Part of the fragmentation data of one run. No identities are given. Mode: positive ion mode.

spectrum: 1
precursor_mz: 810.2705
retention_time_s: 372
masses: [104.104, 280.100, 296.064, 361.208, 537.190, 553.162, 794.281, 794.309, 810.265]
heights: [44, 44, 586, 44, 85, 999, 119, 125, 463]

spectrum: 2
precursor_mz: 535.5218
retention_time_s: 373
masses: [104.106, 257.307, 258.108, 258.124, 280.081, 280.102, 515.204]
heights: [407, 81, 999, 242, 81, 81, 81]

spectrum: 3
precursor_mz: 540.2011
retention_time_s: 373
masses: [86.088, 104.108, 105.113, 106.120, 221.013, 223.017, 223.032, 280.090, 281.093, 282.097, 283.094, 283.113, 309.128, 540.204]
heights: [131, 654, 261, 261, 261, 392, 261, 946, 654, 523, 999, 392, 261, 261]

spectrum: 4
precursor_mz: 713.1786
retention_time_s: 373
masses: [104.110, 221.018, 280.078, 361.205, 456.072, 456.090, 537.184, 537.206, 545.137, 610.058, 713.181]
heights: [343, 47, 490, 236, 482, 188, 142, 351, 47, 47, 999]

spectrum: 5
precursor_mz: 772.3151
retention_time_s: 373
masses: [258.112, 515.211]
heights: [140, 999]

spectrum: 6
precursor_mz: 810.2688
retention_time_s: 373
masses: [296.064, 553.175, 810.273]
heights: [425, 999, 455]

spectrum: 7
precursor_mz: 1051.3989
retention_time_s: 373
masses: [537.200, 794.300, 1051.394]
heights: [27, 485, 999]

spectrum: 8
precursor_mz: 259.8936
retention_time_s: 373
masses: [60.078, 86.100, 100.989, 104.110, 105.112, 106.114, 125.003, 126.001, 127.005, 168.072, 184.080, 186.089]
heights: [118, 223, 45, 999, 303, 253, 217, 41, 243, 59, 50, 80]

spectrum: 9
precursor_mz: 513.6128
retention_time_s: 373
masses: [71.073, 86.093, 104.106, 221.018, 258.108, 258.121]
heights: [400, 400, 999, 799, 400, 200]

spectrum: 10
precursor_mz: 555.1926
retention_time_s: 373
masses: [104.107, 236.998, 238.990, 280.090, 296.059, 297.058, 297.080, 298.062]
heights: [534, 76, 186, 51, 210, 76, 101, 999]

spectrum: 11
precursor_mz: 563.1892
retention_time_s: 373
masses: [104.101, 104.110, 221.011, 247.012, 247.025, 280.071, 280.085, 281.088, 298.045, 306.092, 306.112, 427.046, 486.079, 486.098]
heights: [200, 400, 200, 400, 599, 200, 599, 200, 200, 999, 200, 400, 200, 400]

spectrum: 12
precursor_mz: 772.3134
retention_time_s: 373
masses: [258.110, 515.217]
heights: [164, 999]

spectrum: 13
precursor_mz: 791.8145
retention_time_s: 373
masses: [104.100, 258.094, 258.101, 258.110, 258.126, 515.198, 515.233, 534.211, 537.164, 662.728, 663.235]
heights: [110, 110, 329, 329, 110, 999, 436, 110, 110, 110, 219]

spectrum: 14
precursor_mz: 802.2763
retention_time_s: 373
masses: [104.106, 280.085, 296.059, 537.174, 537.216, 545.150, 545.196, 545.216, 553.152, 553.172, 794.304, 794.328, 795.326, 802.268]
heights: [155, 233, 233, 155, 233, 310, 233, 233, 233, 233, 613, 233, 233, 999]

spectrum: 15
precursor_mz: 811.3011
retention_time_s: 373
masses: [104.108, 280.090, 296.068, 296.097, 297.070, 361.200, 537.193, 553.159, 553.198, 554.167]
heights: [85, 57, 631, 56, 334, 85, 57, 999, 181, 927]

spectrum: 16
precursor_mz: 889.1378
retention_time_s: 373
masses: [104.104, 361.224, 537.158, 537.216, 554.170, 632.014, 632.050, 632.071, 632.085, 713.185, 713.226, 794.288, 794.320]
heights: [999, 500, 500, 999, 500, 500, 500, 999, 999, 999, 500, 999, 500]

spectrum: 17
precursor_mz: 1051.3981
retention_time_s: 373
masses: [794.296, 1051.394]
heights: [497, 999]

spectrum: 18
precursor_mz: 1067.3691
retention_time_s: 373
masses: [296.073, 553.159, 553.178, 794.225, 794.264, 794.280, 794.324, 807.739, 810.281, 1051.408, 1051.444, 1067.370]
heights: [37, 73, 37, 37, 73, 182, 110, 37, 782, 431, 182, 999]

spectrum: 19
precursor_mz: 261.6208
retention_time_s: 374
masses: [61.087, 84.042, 86.093, 86.104, 87.104, 98.984, 100.989, 104.106, 105.110, 106.107, 107.117, 125.003, 127.019, 225.842]
heights: [500, 500, 500, 999, 999, 500, 500, 500, 999, 500, 999, 500, 999, 999]

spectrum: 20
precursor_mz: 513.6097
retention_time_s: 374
masses: [104.100, 104.109, 160.140, 258.092]
heights: [500, 500, 999, 500]

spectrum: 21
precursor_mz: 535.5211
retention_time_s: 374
masses: [104.103, 280.090, 280.107]
heights: [999, 500, 999]

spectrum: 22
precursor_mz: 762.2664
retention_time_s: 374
masses: [280.078, 280.093, 329.187, 505.165, 505.200, 537.184, 537.223, 762.262]
heights: [401, 201, 201, 999, 201, 602, 401, 602]

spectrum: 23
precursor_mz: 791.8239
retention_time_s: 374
masses: [104.107, 534.172, 537.174, 662.715, 662.769, 663.192, 663.221]
heights: [500, 500, 500, 500, 999, 500, 500]

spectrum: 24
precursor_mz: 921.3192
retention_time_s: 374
masses: [280.090, 537.171, 537.187, 664.195, 664.231, 664.267, 713.145, 713.163, 713.201, 794.285, 794.336, 802.277, 921.314]
heights: [95, 191, 286, 475, 824, 379, 95, 95, 95, 286, 191, 95, 999]

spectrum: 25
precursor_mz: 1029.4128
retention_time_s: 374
masses: [258.119, 515.202, 772.332, 772.414, 1029.412]
heights: [58, 999, 596, 57, 707]

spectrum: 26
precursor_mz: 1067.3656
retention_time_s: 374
masses: [515.221, 553.166, 772.320, 810.281, 810.341, 1067.371]
heights: [62, 93, 62, 999, 151, 855]

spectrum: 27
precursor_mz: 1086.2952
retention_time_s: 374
masses: [361.200, 794.309, 810.265, 829.174, 829.231, 1067.334, 1067.366, 1086.296]
heights: [55, 55, 55, 221, 111, 55, 55, 999]

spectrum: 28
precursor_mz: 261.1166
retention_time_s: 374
masses: [61.084, 84.035, 86.096, 87.098, 104.109, 105.105, 106.113, 107.114, 124.997, 126.000, 127.003, 128.001, 130.049, 187.080]
heights: [119, 119, 179, 238, 999, 893, 238, 179, 238, 119, 349, 119, 119, 179]

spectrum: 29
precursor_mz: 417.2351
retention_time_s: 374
masses: [101.059, 104.103, 160.133, 221.022, 280.095]
heights: [41, 41, 999, 41, 62]

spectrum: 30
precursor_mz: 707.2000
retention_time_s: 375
masses: [104.103, 280.090, 280.116, 296.071, 450.084, 450.111, 456.081, 537.181, 537.204, 707.205]
heights: [333, 666, 333, 333, 333, 999, 333, 666, 666, 333]

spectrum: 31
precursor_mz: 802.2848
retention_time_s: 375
masses: [104.101, 296.057, 361.187, 537.178, 537.223, 545.180, 545.193, 553.172, 697.363, 794.230, 794.261, 794.297, 794.348, 802.273]
heights: [69, 208, 69, 208, 208, 506, 565, 208, 208, 139, 208, 345, 208, 999]

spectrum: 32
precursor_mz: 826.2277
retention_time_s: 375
masses: [104.103, 104.114, 361.179, 415.118, 429.140, 568.111, 569.117, 569.140, 613.159, 672.274, 723.105, 767.100]
heights: [666, 666, 333, 666, 333, 333, 999, 666, 333, 333, 333, 333]

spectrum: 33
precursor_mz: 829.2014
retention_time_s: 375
masses: [104.103, 280.081, 537.200, 572.084, 572.121, 826.603]
heights: [999, 999, 999, 500, 999, 500]

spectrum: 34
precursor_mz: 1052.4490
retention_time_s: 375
masses: [794.285, 795.311]
heights: [378, 999]

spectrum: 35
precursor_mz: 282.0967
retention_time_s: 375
masses: [43.017, 71.070, 86.095, 87.092, 88.100, 104.106, 105.105, 106.112, 150.078, 178.996, 221.016, 222.013, 222.034, 223.030]
heights: [48, 144, 241, 48, 48, 999, 96, 573, 48, 48, 144, 192, 96, 658]

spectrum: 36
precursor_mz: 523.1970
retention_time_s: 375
masses: [86.091, 104.101, 122.072, 221.009, 240.104, 259.111, 266.088, 266.102, 280.092, 310.125, 369.202, 464.093, 464.117, 464.153]
heights: [121, 362, 121, 121, 999, 241, 603, 362, 482, 970, 241, 241, 482, 241]

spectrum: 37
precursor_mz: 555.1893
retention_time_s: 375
masses: [104.107, 236.994, 238.988, 296.066, 297.075, 298.067]
heights: [372, 55, 244, 238, 156, 999]

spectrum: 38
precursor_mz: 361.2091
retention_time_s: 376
masses: [104.104]
heights: [999]

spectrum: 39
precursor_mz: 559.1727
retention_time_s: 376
masses: [104.103, 118.125, 237.000, 280.081, 280.095, 294.092, 296.054, 456.081]
heights: [282, 141, 141, 999, 706, 141, 424, 424]

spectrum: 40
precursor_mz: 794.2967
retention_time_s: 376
masses: [280.092, 537.197, 794.297]
heights: [85, 851, 999]

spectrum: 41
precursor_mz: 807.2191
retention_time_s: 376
masses: [104.109, 280.083, 280.102, 506.123, 506.142, 537.197, 545.167, 550.113, 550.139, 763.217, 794.297]
heights: [149, 111, 195, 74, 74, 494, 74, 111, 149, 74, 999]

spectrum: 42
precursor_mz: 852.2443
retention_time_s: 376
masses: [280.088, 280.097, 537.194, 537.210, 545.163, 595.109, 595.140, 595.167, 595.188, 713.189, 793.196, 794.293, 802.225, 802.285]
heights: [296, 445, 296, 148, 148, 148, 999, 737, 148, 148, 148, 148, 148, 148]

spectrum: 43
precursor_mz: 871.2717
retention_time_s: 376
masses: [104.094, 280.085, 361.205, 537.174, 537.200, 614.172, 614.192, 614.203, 691.213, 794.297, 851.952, 871.260]
heights: [63, 126, 63, 126, 63, 474, 126, 63, 63, 126, 63, 999]

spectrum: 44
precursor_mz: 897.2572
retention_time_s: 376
masses: [104.101, 640.170, 794.312, 801.250, 801.290, 801.318, 871.243, 897.254]
heights: [333, 333, 666, 333, 999, 333, 666, 333]

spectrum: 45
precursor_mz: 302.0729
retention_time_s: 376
masses: [67.018, 82.063, 86.091, 104.101, 168.959, 168.973, 198.966]
heights: [65, 65, 65, 195, 261, 65, 999]

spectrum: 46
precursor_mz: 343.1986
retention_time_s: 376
masses: [71.071, 86.099]
heights: [77, 999]

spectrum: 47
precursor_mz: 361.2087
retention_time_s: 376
masses: [104.107]
heights: [999]

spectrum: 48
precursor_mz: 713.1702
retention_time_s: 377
masses: [104.110, 221.020, 236.987, 280.088, 296.042, 296.068, 361.216, 456.069, 456.090, 537.184, 537.203, 545.163, 713.163]
heights: [329, 66, 66, 398, 66, 263, 329, 328, 671, 263, 66, 66, 999]

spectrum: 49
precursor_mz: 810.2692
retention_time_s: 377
masses: [296.071, 553.168, 810.265]
heights: [576, 999, 450]

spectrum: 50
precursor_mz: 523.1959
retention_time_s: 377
masses: [104.101, 221.015, 240.084, 240.102, 248.062, 266.072, 266.095, 280.095, 310.122, 310.147, 369.202, 464.114, 464.132]
heights: [161, 161, 161, 323, 161, 161, 484, 484, 999, 323, 484, 323, 323]

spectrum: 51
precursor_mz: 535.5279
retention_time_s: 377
masses: [104.104, 280.095]
heights: [999, 666]

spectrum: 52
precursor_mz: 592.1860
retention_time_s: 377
masses: [104.104, 198.972, 221.013, 221.024, 258.097, 258.112, 258.126, 280.095, 281.086, 335.069, 463.136, 592.188]
heights: [95, 47, 95, 47, 142, 237, 47, 999, 47, 47, 47, 95]

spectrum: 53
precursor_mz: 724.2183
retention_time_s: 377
masses: [104.108, 221.011, 280.083, 280.097, 467.125, 537.187, 537.239, 545.134, 636.310, 724.215]
heights: [111, 111, 555, 555, 840, 999, 111, 111, 111, 552]

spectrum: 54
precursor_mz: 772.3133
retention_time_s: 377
masses: [258.106, 515.201]
heights: [280, 999]

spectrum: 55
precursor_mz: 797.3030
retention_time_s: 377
masses: [104.107, 105.109, 280.085, 281.086, 281.102, 282.090, 363.213, 537.184, 538.181, 538.223, 539.198, 539.254, 540.197, 797.313]
heights: [137, 69, 206, 137, 206, 137, 137, 275, 206, 206, 275, 137, 373, 999]

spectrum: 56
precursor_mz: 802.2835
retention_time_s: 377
masses: [104.101, 203.080, 280.081, 316.175, 369.183, 486.101, 537.193, 545.153, 545.186, 553.159, 696.991, 697.036, 697.336, 697.704]
heights: [111, 221, 111, 111, 111, 332, 221, 551, 551, 221, 221, 999, 551, 332]

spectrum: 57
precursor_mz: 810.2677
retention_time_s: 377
masses: [104.104, 236.994, 296.064, 361.208, 553.162, 810.269]
heights: [45, 45, 504, 60, 999, 480]

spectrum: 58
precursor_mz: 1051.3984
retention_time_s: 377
masses: [537.167, 537.184, 537.203, 553.182, 794.284, 794.383, 810.061, 1048.089]
heights: [41, 41, 62, 41, 999, 40, 41, 41]

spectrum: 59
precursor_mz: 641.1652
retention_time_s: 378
masses: [104.106, 280.097, 280.111, 310.130, 324.984, 325.006, 369.176, 382.865, 383.074, 384.070, 427.024, 486.102, 486.127, 545.177]
heights: [148, 457, 148, 74, 222, 74, 74, 74, 74, 999, 74, 295, 222, 767]

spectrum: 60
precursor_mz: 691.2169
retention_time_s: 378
masses: [104.103, 104.111, 280.074, 280.100, 296.061, 361.192, 384.062, 434.144, 434.168, 537.188, 537.214, 545.144, 545.174, 691.217]
heights: [83, 166, 166, 249, 83, 83, 83, 999, 164, 415, 415, 166, 166, 517]

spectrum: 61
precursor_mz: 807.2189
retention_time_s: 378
masses: [104.106, 280.088, 280.107, 506.129, 506.161, 515.195, 515.230, 537.161, 537.181, 537.201, 537.230, 550.103, 763.213, 807.208]
heights: [197, 296, 98, 197, 197, 98, 98, 98, 197, 296, 197, 490, 197, 999]

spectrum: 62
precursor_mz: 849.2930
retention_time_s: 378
masses: [104.104, 280.093, 280.104, 361.219, 537.178, 537.217, 545.134, 592.144, 592.179, 592.220, 592.288, 849.292, 849.301]
heights: [159, 318, 477, 159, 159, 318, 159, 159, 636, 477, 159, 159, 999]

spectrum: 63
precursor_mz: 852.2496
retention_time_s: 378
masses: [104.110, 280.083, 280.100, 296.074, 537.184, 537.217, 595.092, 595.137, 595.164, 595.209, 595.301, 793.161, 802.234, 852.244]
heights: [137, 273, 273, 137, 137, 137, 137, 547, 755, 137, 137, 137, 273, 999]

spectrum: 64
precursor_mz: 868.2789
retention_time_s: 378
masses: [104.106, 280.088, 281.088, 296.074, 361.213, 537.158, 537.197, 537.214, 611.115, 611.153, 611.191, 611.212, 611.226]
heights: [200, 399, 200, 200, 200, 200, 599, 200, 200, 799, 999, 200, 200]

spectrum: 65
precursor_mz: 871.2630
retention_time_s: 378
masses: [104.106, 280.088, 280.104, 296.059, 537.161, 537.184, 537.214, 537.233, 538.207, 545.154, 614.137, 614.158, 614.196, 871.260]
heights: [63, 63, 126, 63, 63, 189, 126, 189, 63, 63, 126, 126, 252, 999]

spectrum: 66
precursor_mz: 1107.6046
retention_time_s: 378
masses: [104.109, 280.093, 871.190, 871.256, 1104.140, 1104.200, 1107.607]
heights: [14, 14, 14, 14, 14, 14, 999]

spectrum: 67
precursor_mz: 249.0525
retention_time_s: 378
masses: [56.053, 58.996, 76.037, 85.011, 86.995, 88.042, 100.024, 116.014, 128.024, 144.014, 146.031, 157.039, 162.021, 203.054]
heights: [50, 227, 40, 50, 69, 166, 999, 719, 67, 198, 180, 116, 131, 212]

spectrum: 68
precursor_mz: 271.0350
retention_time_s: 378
masses: [181.048]
heights: [999]

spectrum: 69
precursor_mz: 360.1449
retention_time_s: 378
masses: [84.044, 85.035, 97.026, 127.038, 130.044, 136.074, 145.046, 163.055, 165.046, 223.070, 223.080]
heights: [333, 999, 333, 333, 333, 666, 666, 333, 333, 666, 333]

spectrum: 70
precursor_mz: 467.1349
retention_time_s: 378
masses: [104.101, 221.018, 280.095, 287.071, 335.090]
heights: [279, 697, 999, 279, 279]

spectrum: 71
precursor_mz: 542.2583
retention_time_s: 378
masses: [104.103, 249.039, 258.115, 280.100, 293.035]
heights: [128, 43, 999, 128, 43]

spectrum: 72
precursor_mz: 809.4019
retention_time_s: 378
masses: [70.060, 104.110, 203.080, 203.094, 253.125, 280.081, 280.100, 281.093, 282.086, 316.170, 384.164, 537.201, 704.357, 704.682]
heights: [200, 400, 400, 200, 200, 400, 200, 200, 200, 400, 200, 400, 999, 600]

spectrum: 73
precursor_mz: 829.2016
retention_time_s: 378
masses: [104.104, 104.119, 221.012, 280.086, 296.054, 537.184, 537.223, 572.077, 572.104, 572.145, 622.159, 809.390, 809.766, 829.207]
heights: [137, 26, 26, 105, 26, 52, 79, 79, 131, 26, 26, 52, 52, 999]

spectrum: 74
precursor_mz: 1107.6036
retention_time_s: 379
masses: [280.088, 296.074, 826.821, 1104.186]
heights: [500, 999, 500, 500]

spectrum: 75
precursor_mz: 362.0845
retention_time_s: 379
masses: [71.070, 86.099, 104.104, 105.109, 135.020, 166.067, 179.021, 198.974, 221.028, 266.088, 267.004, 280.095, 284.994, 344.070]
heights: [154, 929, 999, 384, 154, 230, 230, 230, 699, 230, 307, 307, 307, 382]

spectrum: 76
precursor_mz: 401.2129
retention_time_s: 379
masses: [97.021, 112.081, 116.070, 130.048, 140.080, 255.132, 258.144, 258.158, 268.128, 269.132, 286.136, 286.160, 304.165, 401.210]
heights: [200, 200, 999, 200, 599, 400, 200, 200, 200, 400, 599, 400, 400, 799]

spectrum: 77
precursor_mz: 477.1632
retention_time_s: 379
masses: [86.089, 104.104, 221.013, 221.034, 280.097]
heights: [80, 320, 398, 160, 999]

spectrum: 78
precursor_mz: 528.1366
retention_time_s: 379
masses: [104.106, 220.999, 221.018, 280.085]
heights: [177, 71, 141, 999]

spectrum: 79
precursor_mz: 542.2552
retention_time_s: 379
masses: [104.104, 258.106, 258.142, 280.095, 348.062]
heights: [116, 999, 114, 116, 58]

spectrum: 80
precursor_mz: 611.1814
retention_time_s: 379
masses: [104.100, 195.102, 221.011, 258.108, 280.085, 296.052, 296.071, 355.065, 356.051, 356.069]
heights: [219, 73, 73, 219, 999, 219, 219, 73, 73, 73]

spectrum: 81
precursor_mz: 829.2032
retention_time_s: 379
masses: [104.103, 104.111, 280.088, 280.109, 296.066, 361.202, 537.177, 572.080, 572.107]
heights: [333, 999, 666, 666, 333, 333, 333, 666, 666]

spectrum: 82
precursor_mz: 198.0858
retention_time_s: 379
masses: [57.032, 69.033, 81.035, 85.029, 107.054, 153.062]
heights: [666, 333, 999, 333, 333, 333]

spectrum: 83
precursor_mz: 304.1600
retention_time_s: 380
masses: [70.057, 70.070, 86.092, 111.113, 112.084, 115.084, 116.073, 130.097, 154.065, 158.094, 175.111, 175.126, 286.152]
heights: [333, 333, 333, 333, 999, 333, 999, 333, 333, 999, 333, 333, 333]

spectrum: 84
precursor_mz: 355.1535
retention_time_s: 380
masses: [58.064, 97.034, 136.056, 173.997, 174.010, 204.052, 226.037, 226.060, 250.078, 250.100, 298.096, 319.045, 338.073]
heights: [599, 999, 999, 200, 200, 200, 400, 400, 599, 999, 200, 200, 200]

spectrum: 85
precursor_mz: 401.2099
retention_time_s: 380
masses: [60.043, 70.062, 112.093, 115.087, 116.063, 130.043, 130.054, 140.083, 226.123, 255.134, 255.150, 286.145, 304.153, 383.208]
heights: [333, 999, 333, 999, 666, 333, 666, 333, 333, 666, 999, 999, 666, 666]

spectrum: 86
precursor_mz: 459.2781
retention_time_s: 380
masses: [104.107, 128.109, 130.089, 189.157, 245.114, 279.040, 279.059, 401.233]
heights: [500, 999, 500, 999, 999, 500, 500, 500]

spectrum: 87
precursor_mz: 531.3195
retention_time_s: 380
masses: [70.061, 104.100, 258.115, 280.078, 280.104, 461.267, 500.253, 500.272, 500.297]
heights: [333, 333, 666, 333, 333, 333, 333, 333, 999]

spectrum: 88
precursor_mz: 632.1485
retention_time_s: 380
masses: [104.106, 153.995, 176.059, 177.028, 217.056, 258.108, 280.107, 295.076, 295.083, 298.050, 335.097, 375.185, 473.115, 473.158]
heights: [226, 75, 75, 75, 75, 506, 301, 151, 151, 999, 226, 151, 872, 149]

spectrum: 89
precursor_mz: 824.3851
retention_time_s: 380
masses: [681.222, 814.069, 818.389, 821.479, 821.814, 821.850, 821.882, 824.390]
heights: [24, 24, 24, 24, 24, 49, 24, 999]

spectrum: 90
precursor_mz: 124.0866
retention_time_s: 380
masses: [42.032, 56.046, 66.032, 81.047, 82.052, 83.060, 96.073, 97.077]
heights: [999, 999, 500, 999, 500, 999, 500, 500]

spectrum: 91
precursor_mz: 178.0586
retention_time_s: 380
masses: [59.049]
heights: [999]

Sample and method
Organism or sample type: Homo sapiens
MS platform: ABI Sciex 6600 TripleTOF
Sample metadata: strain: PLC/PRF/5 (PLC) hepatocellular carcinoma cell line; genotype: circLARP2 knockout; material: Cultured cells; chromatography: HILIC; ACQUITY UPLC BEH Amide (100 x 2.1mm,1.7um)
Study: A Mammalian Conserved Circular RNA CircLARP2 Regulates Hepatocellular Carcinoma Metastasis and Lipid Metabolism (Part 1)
